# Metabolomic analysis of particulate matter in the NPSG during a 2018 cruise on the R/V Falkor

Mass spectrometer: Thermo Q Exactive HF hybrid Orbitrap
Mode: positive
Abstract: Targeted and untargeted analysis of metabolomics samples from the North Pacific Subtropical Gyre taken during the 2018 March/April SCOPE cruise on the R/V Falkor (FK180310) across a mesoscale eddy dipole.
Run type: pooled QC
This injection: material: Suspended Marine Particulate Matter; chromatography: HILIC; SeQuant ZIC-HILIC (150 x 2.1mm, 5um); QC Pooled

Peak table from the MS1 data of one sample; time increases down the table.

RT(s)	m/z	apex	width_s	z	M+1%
1067	251.128	3.7e4	20	-	-
1068	159.016	1.2e5	321	-	-
1068	165.064	7.2e4	45	-	-
1069	172.133	5.5e4	380	-	-
1070	140.997	7.7e4	245	-	-
1070	232.984	5.8e4	249	-	-
1070	229.107	3.8e4	56	-	-
1074	167.071	4.0e4	29	-	-
1075	160.013	1.3e5	267	-	-
1075	190.957	9.1e4	201	-	-
1075	95.050	7.5e4	68	-	-
1075	232.119	3.7e4	14	-	-
1076	114.956	1.3e5	232	-	-
1076	173.993	1.2e5	266	-	-
1076	116.989	5.5e4	121	-	-
1078	125.045	2.5e5	378	-	-
1078	231.983	2.1e5	238	-	-
1078	199.006	1.3e5	275	-	-
1078	240.998	1.0e5	256	-	-
1078	198.009	1.0e5	251	-	-
1078	233.981	6.5e4	180	-	-
1078	299.149	4.0e4	12	-	-
1078	178.123	3.8e4	70	-	-
1078	152.128	3.7e4	41	-	-
1079	396.970	7.1e4	281	-	-
1079	114.111	3.7e4	114	-	-
1080	62.982	1.1e5	5	-	-
1080	101.028	6.9e4	201	-	-
1083	273.133	3.7e4	29	-	-
1088	414.981	4.5e4	156	-	-
1089	142.054	2.1e5	380	-	-
1093	145.935	3.9e4	34	-	-
1094	143.067	3.8e4	27	-	-
1099	192.062	7.8e4	127	-	-
1099	284.988	7.2e4	259	-	-
1104	120.033	6.2e4	217	-	-
1105	165.064	6.9e4	23	-	-
1107	153.033	1.0e5	181	-	-
1107	437.997	5.1e4	68	-	-
1107	142.048	3.9e4	27	-	-
1108	110.009	6.1e4	228	-	-
1108	269.175	4.1e4	59	-	-
1109	328.978	5.4e4	234	-	-
1109	411.989	4.5e4	61	-	-
1113	309.041	1.3e5	79	-	-
1113	367.094	9.7e4	66	-	-
1114	167.071	4.2e4	16	-	-
1115	95.050	7.7e4	75	-	-
1121	140.021	1.6e5	347	-	-
1121	152.036	8.5e4	303	-	-
1121	176.026	7.0e4	257	-	-
1122	102.536	3.9e4	33	-	-
1124	132.966	1.0e5	196	-	-
1124	245.139	3.9e4	10	-	-
1125	99.041	4.1e4	187	-	-
1126	157.980	1.0e5	283	-	-
1127	140.067	4.0e4	127	-	-
1128	101.985	9.0e4	275	-	-
1129	238.988	1.0e5	165	-	-
1130	237.987	2.4e5	267	-	-
1130	130.933	7.8e4	224	-	-
1130	125.986	6.2e4	146	-	-
1131	239.985	1.0e5	245	1	24
1131	165.064	6.3e4	9	-	-
1133	119.036	5.2e4	207	-	-
1133	143.107	3.8e4	18	-	-
1134	171.959	7.4e4	213	-	-
1134	249.185	3.8e4	61	-	-
1138	134.999	5.5e4	128	-	-
1139	102.034	3.2e5	364	-	-
1139	214.972	3.8e4	109	-	-
1139	168.102	3.8e4	60	-	-
1143	143.055	7.7e4	366	-	-
1144	167.013	1.1e5	152	-	-
1149	285.170	3.8e4	82	-	-
1156	87.056	4.6e4	252	-	-
1156	267.159	3.9e4	37	-	-
1157	144.052	4.9e4	350	-	-
1158	143.011	9.0e4	302	-	-
1158	101.071	6.7e4	189	-	-
1158	237.954	4.8e4	81	-	-
1159	90.526	1.2e5	41	-	-
1160	303.959	5.1e4	73	-	-
1165	157.029	1.1e5	181	-	-
1167	236.953	1.2e5	65	-	-
1169	143.040	3.9e4	126	-	-
1170	253.965	7.6e4	116	-	-
1171	128.019	7.8e4	210	-	-
1171	302.196	3.9e4	57	-	-
1176	182.024	1.3e5	305	-	-
1176	238.951	5.1e4	64	-	-
1176	142.048	3.9e4	63	-	-
1177	116.002	3.1e5	295	-	-
1180	302.925	9.4e4	42	-	-
1180	239.964	7.3e4	44	-	-
1181	304.923	3.8e4	10	-	-
1184	158.027	1.1e5	330	-	-
1184	368.897	7.5e4	19	-	-
1184	83.039	4.2e4	15	-	-
1185	136.022	4.9e4	365	-	-
